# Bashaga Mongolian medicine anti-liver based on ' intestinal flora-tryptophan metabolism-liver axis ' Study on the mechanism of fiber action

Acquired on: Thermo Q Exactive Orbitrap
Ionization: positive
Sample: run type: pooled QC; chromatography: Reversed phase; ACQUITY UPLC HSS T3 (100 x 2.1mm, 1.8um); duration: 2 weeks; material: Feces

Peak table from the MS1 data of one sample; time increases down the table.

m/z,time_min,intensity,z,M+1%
397.310,10.09,3.3e5,-,-
584.422,10.09,3.0e5,-,-
470.276,10.09,2.6e5,-,-
243.121,10.09,2.3e5,-,-
301.126,10.09,2.1e5,-,-
447.269,10.09,1.8e5,-,-
140.951,10.09,1.8e5,-,-
193.007,10.09,1.7e5,-,-
338.342,10.12,2.3e6,1,24
142.984,10.12,4.6e5,-,-
408.302,10.12,3.9e5,-,-
198.017,10.12,3.3e5,-,-
201.232,10.12,2.8e5,-,-
108.023,10.12,2.3e5,-,-
717.396,10.12,2.2e5,-,-
101.509,10.12,2.2e5,-,-
217.195,10.16,2.2e6,1,12
331.284,10.16,1.5e6,-,-
127.039,10.16,1.5e6,-,-
723.388,10.16,1.3e6,-,-
365.320,10.16,9.7e5,-,-
177.164,10.16,8.4e5,-,-
191.107,10.16,7.1e5,-,-
175.148,10.16,6.8e5,-,-
203.180,10.16,6.6e5,-,-
235.133,10.16,5.0e5,-,-
463.282,10.16,4.7e5,-,-
108.518,10.16,4.3e5,-,-
207.175,10.16,3.8e5,-,-
497.324,10.16,3.5e5,-,-
257.226,10.16,3.3e5,-,-
316.183,10.16,2.3e5,-,-
200.013,10.16,2.1e5,-,-
123.079,10.20,1.6e6,-,-
110.519,10.20,6.7e5,-,-
112.051,10.20,4.7e5,-,-
147.117,10.20,3.8e5,-,-
161.133,10.20,3.7e5,-,-
111.017,10.20,3.5e5,-,-
100.012,10.20,3.3e5,-,-
229.195,10.20,2.9e5,-,-
111.025,10.20,2.4e5,-,-
248.149,10.20,2.0e5,-,-
333.240,10.23,1.9e6,-,-
112.520,10.23,1.7e6,-,-
361.167,10.23,1.6e6,-,-
111.519,10.23,1.5e6,-,-
132.035,10.23,1.3e6,-,-
340.321,10.23,9.8e5,-,-
314.305,10.23,8.9e5,-,-
121.024,10.23,7.4e5,-,-
451.319,10.23,5.8e5,-,-
188.979,10.23,3.5e5,-,-
949.562,10.23,2.7e5,-,-
662.468,10.23,2.7e5,-,-
391.321,10.27,1.8e6,-,-
476.290,10.27,1.3e6,-,-
457.350,10.27,1.1e6,-,-
439.319,10.27,1.0e6,-,-
540.536,10.27,9.4e5,1,37
359.167,10.27,8.1e5,-,-
632.457,10.27,3.7e5,-,-
100.957,10.27,3.7e5,-,-
559.397,10.27,2.9e5,-,-
519.330,10.27,2.6e5,-,-
498.328,10.27,2.2e5,-,-
481.293,10.30,2.3e6,1,29
189.164,10.30,1.3e6,-,-
513.338,10.30,8.5e5,-,-
130.534,10.30,8.2e5,-,-
587.426,10.30,6.4e5,-,-
465.165,10.30,4.5e5,-,-
635.485,10.30,4.1e5,-,-
185.008,10.30,3.9e5,-,-
182.022,10.30,3.5e5,-,-
587.385,10.30,2.8e5,-,-
166.983,10.30,2.5e5,-,-
123.092,10.30,2.2e5,-,-
157.989,10.30,2.2e5,-,-
455.350,10.34,2.2e6,-,-
120.026,10.34,1.9e6,-,-
109.522,10.34,1.9e6,-,-
100.511,10.34,1.6e6,-,-
629.417,10.34,1.5e6,1,45
158.986,10.34,1.4e6,-,-
165.983,10.34,1.3e6,-,-
565.410,10.34,1.1e6,-,-
226.012,10.34,1.1e6,-,-
475.286,10.34,1.1e6,2,64
153.994,10.34,8.1e5,-,-
140.996,10.34,7.7e5,-,-
115.964,10.34,7.3e5,-,-
133.530,10.34,6.5e5,-,-
471.346,10.34,6.3e5,-,-
130.154,10.34,6.0e5,-,-
193.159,10.34,5.4e5,-,-
607.492,10.34,5.3e5,-,-
165.991,10.34,5.3e5,-,-
133.033,10.34,5.2e5,-,-
356.316,10.34,4.8e5,-,-
409.347,10.34,4.7e5,-,-
589.426,10.34,4.6e5,-,-
117.960,10.34,3.5e5,-,-
166.991,10.34,3.5e5,-,-
167.986,10.34,3.4e5,-,-
110.017,10.34,3.2e5,-,-
627.423,10.34,3.2e5,-,-
211.011,10.34,3.1e5,-,-
864.625,10.34,2.4e5,-,-
609.412,10.34,2.2e5,-,-
282.279,10.37,2.0e6,-,-
223.989,10.37,1.8e6,-,-
143.981,10.37,1.8e6,-,-
543.398,10.37,1.6e6,-,-
495.345,10.37,1.6e6,-,-
140.986,10.37,5.5e5,-,-
501.357,10.37,5.4e5,-,-
473.363,10.37,4.9e5,-,-
269.227,10.37,4.7e5,-,-
111.969,10.37,3.6e5,-,-
527.356,10.41,2.1e6,-,-
263.237,10.41,2.0e6,-,-
455.314,10.41,1.3e6,-,-
281.248,10.41,1.2e6,-,-
141.959,10.41,9.7e5,-,-
631.454,10.41,9.1e5,-,-
383.331,10.41,8.0e5,-,-
398.242,10.41,6.5e5,-,-
178.991,10.41,6.3e5,-,-
201.235,10.41,6.0e5,-,-
180.990,10.41,5.8e5,-,-
335.167,10.41,4.8e5,-,-
181.988,10.41,4.4e5,-,-
445.278,10.41,3.9e5,-,-
172.957,10.41,3.8e5,-,-
514.341,10.41,3.3e5,-,-
228.233,10.41,2.9e5,-,-
517.371,10.41,2.8e5,-,-
195.009,10.41,2.6e5,-,-
662.410,10.41,2.4e5,-,-
345.706,10.41,2.0e5,-,-
200.257,10.41,1.9e5,-,-
247.242,10.45,2.2e6,-,-
521.385,10.45,1.7e6,2,47
479.313,10.45,1.6e6,1,36
613.444,10.45,1.5e6,1,48
226.627,10.45,1.1e6,-,-
188.001,10.45,9.6e5,-,-
247.140,10.45,8.8e5,-,-
376.194,10.45,8.3e5,-,-
515.353,10.45,7.9e5,-,-
573.451,10.45,7.4e5,1,40
371.241,10.45,5.1e5,-,-
629.475,10.45,4.8e5,-,-
659.449,10.45,4.4e5,-,-
665.496,10.45,4.4e5,-,-
435.444,10.45,4.2e5,-,-
145.981,10.45,4.0e5,-,-
406.329,10.45,3.0e5,-,-
707.546,10.45,3.0e5,-,-
143.959,10.45,2.9e5,-,-
297.243,10.45,2.7e5,-,-
163.148,10.45,2.5e5,-,-
385.258,10.45,2.3e5,-,-
389.249,10.45,2.2e5,-,-
184.018,10.45,2.1e5,-,-
129.147,10.45,2.0e5,-,-
454.306,10.48,2.2e6,-,-
643.491,10.48,2.1e6,-,-
633.470,10.48,1.5e6,1,34
501.849,10.48,1.1e6,-,-
293.248,10.48,1.1e6,-,-
122.097,10.48,1.1e6,-,-
469.344,10.48,1.0e6,-,-
661.465,10.48,6.8e5,1,48
395.333,10.48,6.5e5,-,-
558.385,10.48,2.5e5,-,-
565.274,10.48,2.4e5,-,-
936.683,10.52,1.3e6,-,-
479.350,10.52,8.8e5,1,36
504.307,10.52,8.2e5,2,54
378.193,10.52,8.0e5,-,-
611.429,10.52,6.5e5,1,52
469.293,10.52,6.2e5,-,-
808.577,10.52,3.6e5,-,-
354.932,10.52,3.1e5,-,-
675.422,10.52,3.1e5,-,-
111.017,10.52,3.0e5,-,-
213.983,10.52,1.8e5,-,-
123.117,10.52,1.7e5,-,-
186.981,10.55,1.7e6,-,-
479.836,10.55,1.6e6,2,55
369.261,10.55,1.5e6,-,-
179.986,10.55,1.4e6,-,-
364.306,10.55,1.2e6,-,-
897.610,10.55,1.1e6,-,-
128.951,10.55,9.1e5,-,-
661.407,10.55,6.8e5,-,-
629.440,10.55,6.6e5,1,35
155.991,10.55,6.4e5,-,-
631.358,10.55,5.9e5,-,-
545.383,10.55,5.8e5,-,-
111.985,10.55,5.5e5,-,-
764.551,10.55,5.4e5,-,-
658.400,10.55,5.2e5,-,-
224.012,10.55,5.1e5,-,-
130.967,10.55,4.4e5,-,-
644.458,10.55,4.0e5,-,-
180.022,10.55,3.8e5,-,-
319.263,10.55,3.6e5,-,-
642.479,10.55,3.5e5,-,-
465.334,10.55,3.4e5,-,-
112.967,10.55,3.2e5,-,-
670.364,10.55,3.1e5,-,-
603.365,10.55,3.0e5,-,-
113.519,10.55,3.0e5,-,-
507.368,10.55,3.0e5,-,-
112.024,10.55,2.5e5,-,-
507.232,10.55,2.5e5,-,-
781.528,10.55,2.4e5,-,-
171.993,10.55,2.2e5,-,-
137.988,10.55,2.1e5,-,-
126.066,10.55,2.1e5,-,-
821.602,10.55,1.9e5,-,-
163.991,10.59,2.4e6,-,-
196.017,10.59,2.0e6,-,-
152.995,10.59,1.4e6,-,-
153.011,10.59,7.8e5,-,-
110.521,10.59,7.6e5,-,-
429.373,10.59,6.1e5,-,-
397.383,10.59,5.3e5,-,-
438.288,10.59,5.1e5,-,-
644.422,10.59,4.2e5,-,-
167.982,10.59,3.8e5,-,-
483.345,10.59,3.5e5,-,-
101.035,10.59,3.0e5,-,-
853.585,10.62,2.3e6,-,-
443.352,10.62,1.4e6,-,-
442.168,10.62,1.4e6,-,-
444.165,10.62,1.4e6,1,22
221.012,10.62,5.2e5,-,-
200.219,10.62,3.1e5,-,-
720.525,10.62,3.1e5,-,-
398.386,10.62,2.5e5,-,-
291.232,10.62,2.4e5,-,-
676.499,10.62,2.1e5,-,-
100.013,10.62,2.1e5,-,-
415.394,10.62,2.0e5,-,-
528.318,10.62,1.9e5,-,-
363.289,10.66,9.6e5,-,-
135.117,10.66,6.5e5,-,-
201.235,10.66,6.0e5,-,-
149.133,10.66,5.5e5,-,-
602.433,10.66,4.9e5,-,-
401.342,10.66,4.3e5,-,-
531.270,10.66,4.1e5,-,-
509.288,10.66,2.7e5,-,-
491.277,10.66,2.5e5,-,-
162.907,10.66,2.4e5,-,-
575.467,10.70,1.8e6,1,35
425.378,10.70,5.2e5,-,-
165.114,10.70,2.4e5,-,-
337.274,10.70,2.2e5,-,-
200.313,10.70,1.9e5,-,-
421.309,10.73,1.5e6,1,41
462.311,10.73,1.3e6,-,-
439.321,10.73,9.6e5,-,-
441.332,10.73,4.0e5,-,-
123.079,10.77,2.2e6,-,-
307.263,10.77,5.9e5,-,-
165.091,10.77,5.2e5,-,-
122.072,10.77,3.8e5,-,-
357.279,10.77,3.2e5,-,-
331.264,10.77,1.9e5,-,-
584.423,10.80,9.2e5,1,41
296.295,10.80,7.3e5,-,-
717.397,10.80,2.3e5,-,-
243.002,10.80,1.9e5,-,-
399.326,10.84,1.1e6,-,-
130.154,10.84,9.0e5,-,-
112.520,10.84,7.5e5,-,-
228.008,10.84,3.6e5,-,-
186.222,10.84,3.4e5,-,-
142.991,10.84,3.4e5,-,-
226.952,10.84,2.1e5,-,-
281.248,10.87,1.8e6,-,-
263.237,10.87,1.1e6,-,-
382.332,10.87,6.6e5,-,-
201.235,10.87,6.3e5,-,-
118.066,10.87,6.1e5,-,-
330.300,10.87,5.8e5,-,-
149.133,10.87,5.3e5,-,-
243.942,10.87,4.1e5,-,-
381.315,10.87,4.0e5,-,-
111.067,10.87,3.6e5,-,-
675.480,10.87,3.5e5,-,-
431.389,10.87,3.4e5,-,-
331.207,10.87,3.0e5,-,-
533.327,10.87,2.9e5,-,-
663.480,10.87,2.9e5,-,-
737.502,10.87,2.7e5,-,-
282.911,10.87,2.3e5,-,-
175.148,10.91,1.9e6,-,-
229.195,10.91,1.6e6,-,-
191.179,10.91,1.4e6,-,-
233.190,10.91,1.4e6,-,-
163.148,10.91,1.3e6,-,-
245.226,10.91,1.3e6,-,-
315.269,10.91,1.3e6,-,-
231.211,10.91,1.3e6,-,-
215.180,10.91,1.3e6,-,-
257.226,10.91,1.2e6,-,-
133.101,10.91,1.2e6,-,-
205.195,10.91,1.2e6,-,-
441.373,10.91,1.1e6,-,-
109.102,10.91,1.1e6,-,-
370.332,10.91,1.0e6,-,-
219.174,10.91,1.0e6,-,-
247.206,10.91,9.7e5,-,-
201.164,10.91,9.5e5,-,-
631.455,10.91,8.5e5,-,-
453.334,10.91,7.9e5,1,42
611.428,10.91,7.6e5,1,45
629.439,10.91,7.5e5,-,-
147.117,10.91,7.4e5,-,-
611.465,10.91,7.0e5,-,-
119.086,10.91,7.0e5,-,-
121.101,10.91,6.9e5,-,-
161.133,10.91,6.6e5,-,-
573.413,10.91,6.3e5,-,-
123.117,10.91,6.2e5,-,-
179.180,10.91,6.0e5,-,-
371.241,10.91,5.9e5,-,-
476.410,10.91,5.7e5,-,-
135.117,10.91,5.5e5,-,-
545.382,10.91,5.1e5,-,-
659.450,10.91,4.1e5,-,-
632.494,10.91,3.7e5,-,-
693.476,10.91,3.6e5,-,-
475.340,10.91,3.4e5,-,-
203.971,10.91,3.1e5,-,-
473.309,10.91,3.0e5,-,-
642.442,10.91,2.7e5,-,-
670.364,10.91,2.7e5,-,-
199.976,10.91,2.4e5,-,-
452.395,10.94,2.2e6,-,-
457.350,10.94,2.0e6,-,-
423.362,10.94,9.6e5,-,-
504.441,10.94,6.7e5,-,-
435.444,10.94,5.5e5,-,-
635.486,10.94,5.4e5,-,-
462.464,10.94,5.3e5,-,-
203.022,10.94,4.0e5,-,-
427.320,10.94,3.2e5,-,-
690.404,10.94,2.6e5,-,-
545.324,10.94,2.2e5,-,-
170.981,10.94,2.1e5,-,-
805.484,10.94,1.8e5,-,-
413.324,10.98,1.8e6,-,-
369.298,10.98,1.2e6,-,-
408.369,10.98,8.5e5,-,-
426.312,10.98,4.2e5,-,-
483.308,11.01,2.2e6,-,-
429.336,11.01,9.6e5,-,-
661.407,11.01,7.1e5,-,-
200.222,11.01,4.5e5,-,-
389.248,11.01,2.5e5,-,-
445.331,11.05,1.7e6,-,-
527.360,11.05,5.5e5,-,-
528.368,11.05,5.1e5,-,-
662.410,11.05,5.1e5,-,-
230.140,11.05,4.5e5,-,-
716.441,11.05,2.7e5,-,-
636.488,11.05,2.3e5,-,-
497.324,11.05,2.2e5,-,-
145.986,11.05,1.8e5,-,-
395.221,11.08,1.3e6,-,-
631.491,11.08,1.1e6,1,53
641.439,11.08,8.2e5,-,-
165.091,11.08,7.8e5,-,-
603.498,11.08,7.8e5,-,-
573.451,11.08,6.9e5,-,-
357.147,11.08,5.4e5,-,-
387.199,11.08,4.3e5,-,-
101.071,11.08,4.2e5,-,-
687.481,11.08,3.8e5,-,-
399.399,11.08,3.2e5,-,-
513.356,11.08,3.1e5,-,-
639.538,11.08,3.0e5,-,-
613.481,11.08,2.9e5,-,-
166.098,11.08,2.9e5,-,-
603.461,11.08,2.8e5,-,-
507.232,11.08,2.6e5,-,-
385.292,11.08,2.6e5,-,-
410.312,11.08,2.6e5,-,-
274.238,11.08,2.2e5,-,-
568.566,11.08,2.1e5,-,-
137.025,11.08,2.0e5,-,-
396.347,11.12,2.0e6,1,33
354.337,11.12,9.0e5,-,-
